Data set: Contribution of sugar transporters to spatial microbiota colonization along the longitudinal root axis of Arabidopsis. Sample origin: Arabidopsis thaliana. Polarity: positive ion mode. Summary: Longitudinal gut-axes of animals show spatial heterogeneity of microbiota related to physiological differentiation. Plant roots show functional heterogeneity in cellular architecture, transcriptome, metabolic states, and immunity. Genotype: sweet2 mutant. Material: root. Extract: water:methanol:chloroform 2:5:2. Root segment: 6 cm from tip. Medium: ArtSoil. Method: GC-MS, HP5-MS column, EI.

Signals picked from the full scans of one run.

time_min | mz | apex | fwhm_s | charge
19.96 | 116.0 | 6.8e3 | 2 | -
19.96 | 255.1 | 6.5e3 | 2 | -
19.96 | 201.1 | 5.8e3 | 2 | -
19.96 | 115.0 | 5.6e3 | 2 | -
19.96 | 270.1 | 4.2e3 | 3 | -
19.96 | 304.1 | 4.1e3 | 2 | -
19.96 | 139.0 | 4.1e3 | 2 | -
19.96 | 234.0 | 3.5e3 | 2 | -
19.96 | 99.0 | 3.5e3 | 2 | -
19.96 | 277.1 | 3.4e3 | 2 | -
19.96 | 359.1 | 2.9e3 | 2 | -
19.96 | 167.0 | 2.5e3 | 2 | -
19.96 | 256.0 | 2.3e3 | 2 | -
19.96 | 178.0 | 2.0e3 | 2 | -
19.96 | 179.0 | 2.0e3 | 2 | -
19.96 | 278.1 | 1.8e3 | 2 | -
19.96 | 266.0 | 1.8e3 | 2 | -
19.96 | 82.0 | 1.5e3 | 2 | -
19.96 | 481.2 | 1.5e3 | 2 | 1
19.96 | 393.1 | 1.4e3 | 2 | 1
19.96 | 344.0 | 1.4e3 | 2 | -
19.96 | 435.2 | 9.9e3 | 2 | -
19.96 | 293.1 | 9.8e3 | 2 | 1
19.96 | 227.1 | 8.4e3 | 2 | -
19.96 | 199.0 | 8.3e3 | 2 | 1
19.96 | 317.1 | 7.9e3 | 2 | -
19.96 | 163.0 | 7.6e3 | 2 | -
19.96 | 81.0 | 7.5e3 | 2 | -
19.96 | 346.1 | 7.2e3 | 2 | -
19.96 | 173.0 | 6.8e3 | 2 | 1
19.96 | 307.1 | 6.7e3 | 2 | 1
19.96 | 141.0 | 6.6e3 | 2 | -
19.96 | 292.1 | 6.3e3 | 2 | -
19.96 | 303.1 | 5.9e3 | 2 | -
19.96 | 102.1 | 5.8e3 | 2 | -
19.96 | 369.1 | 5.5e3 | 2 | -
19.96 | 265.0 | 5.2e3 | 2 | -
19.96 | 156.0 | 5.2e3 | 2 | -
19.96 | 289.1 | 5.0e3 | 2 | -
19.96 | 318.1 | 4.9e3 | 2 | -
